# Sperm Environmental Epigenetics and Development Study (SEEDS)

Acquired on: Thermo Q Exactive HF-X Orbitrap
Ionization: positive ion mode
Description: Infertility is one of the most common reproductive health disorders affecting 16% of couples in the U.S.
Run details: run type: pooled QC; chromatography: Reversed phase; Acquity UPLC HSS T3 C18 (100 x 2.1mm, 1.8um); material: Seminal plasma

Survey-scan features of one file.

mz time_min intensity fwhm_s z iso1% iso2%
172.132 0.50 2.7e6 7 - - -
179.023 0.50 2.7e6 7 - - -
129.003 0.50 2.6e6 4 - - -
176.971 0.50 2.5e6 4 - - -
162.587 0.50 2.3e6 4 - - -
167.022 0.50 2.0e6 4 - - -
145.607 0.50 1.5e6 6 - - -
156.929 0.50 1.4e6 4 - - -
96.963 0.50 1.2e6 5 - - -
120.948 0.50 1.1e6 4 - - -
89.107 0.52 2.8e7 5 - - -
234.145 0.52 1.3e7 3 - - -
129.102 0.52 1.2e7 3 - - -
117.576 0.52 1.2e7 3 - - -
244.129 0.52 9.3e6 3 - - -
202.191 0.52 9.0e6 5 - - -
284.172 0.52 4.5e6 5 - - -
202.119 0.52 4.0e6 3 - - -
274.941 0.52 3.3e6 6 - - -
226.117 0.52 2.6e6 5 - - -
185.092 0.52 2.6e6 3 - - -
181.002 0.52 2.4e6 4 - - -
308.218 0.52 2.2e6 6 - - -
74.975 0.52 1.8e6 4 - - -
218.186 0.52 1.6e6 5 - - -
272.944 0.55 1.4e7 4 - - -
83.022 0.55 2.2e6 7 - - -
258.899 0.57 2.6e7 4 - - -
122.925 0.57 2.4e7 4 - - -
225.205 0.57 2.4e7 7 1 11 -
310.913 0.57 2.3e7 4 - - -
336.015 0.57 5.0e6 4 - - -
283.138 0.57 3.7e6 4 - - -
177.061 0.57 3.4e6 6 - - -
268.028 0.57 3.1e6 4 - - -
155.079 0.57 2.9e6 4 - - -
241.179 0.57 2.0e6 4 - - -
355.060 0.57 1.5e6 4 - - -
84.911 0.57 1.0e6 4 - - -
185.069 0.59 1.3e7 4 - - -
265.091 0.59 1.6e6 4 - - -
219.027 0.60 2.1e7 6 - - -
116.071 0.60 1.4e7 5 - - -
284.135 0.60 8.0e6 5 - - -
218.150 0.60 7.8e6 4 - - -
104.112 0.62 1.6e7 3 - - -
104.111 0.62 1.3e7 3 - - -
84.044 0.62 1.1e7 3 - - -
88.076 0.62 4.3e6 3 - - -
133.061 0.64 2.7e7 4 - - -
104.071 0.64 2.4e7 3 - - -
216.063 0.64 1.1e7 3 - - -
104.101 0.64 9.7e6 4 - - -
104.105 0.64 7.2e6 6 - - -
234.108 0.64 5.8e6 3 - - -
88.039 0.64 5.8e6 6 - - -
138.581 0.64 4.4e6 5 - - -
86.096 0.64 3.7e6 4 - - -
126.022 0.64 3.0e6 4 - - -
205.068 0.65 2.2e7 3 - - -
76.039 0.65 5.9e6 17 - - -
115.087 0.65 2.2e6 6 - - -
109.028 0.67 2.2e7 5 1 7 -
260.053 0.67 1.3e7 7 - - -
128.042 0.67 1.3e7 3 - - -
115.039 0.67 1.2e7 3 - - -
86.032 0.67 9.0e6 3 - - -
81.034 0.67 8.7e6 5 - - -
146.081 0.67 8.2e6 18 - - -
124.039 0.67 7.9e6 3 - - -
111.044 0.67 7.1e6 3 - - -
365.105 0.67 6.3e6 4 - - -
385.145 0.67 6.0e6 3 - - -
147.065 0.67 6.0e6 4 - - -
247.058 0.67 5.4e6 3 - - -
335.073 0.67 5.3e6 4 - - -
101.023 0.67 5.0e6 3 - - -
155.010 0.67 5.0e6 6 - - -
170.045 0.67 4.8e6 3 - - -
207.093 0.67 4.5e6 3 - - -
113.000 0.67 3.9e6 3 - - -
217.082 0.67 2.1e6 7 - - -
317.062 0.67 1.8e6 6 - - -
71.049 0.67 1.1e6 6 - - -
319.125 0.69 2.8e7 4 - - -
87.044 0.69 1.4e7 4 - - -
163.060 0.69 1.2e7 4 - - -
519.216 0.69 8.4e6 4 - - -
187.071 0.69 7.3e6 6 - - -
117.055 0.69 6.2e6 5 - - -
292.114 0.69 4.8e6 3 - - -
119.034 0.69 4.7e6 5 - - -
180.087 0.69 2.8e6 9 - - -
133.049 0.69 2.8e6 4 - - -
83.060 0.69 2.7e6 8 - - -
73.028 0.69 2.6e6 5 - - -
309.129 0.69 2.3e6 4 - - -
149.045 0.69 1.4e6 4 - - -
218.114 0.69 1.2e6 5 - - -
126.055 0.70 2.8e7 4 1 17 -
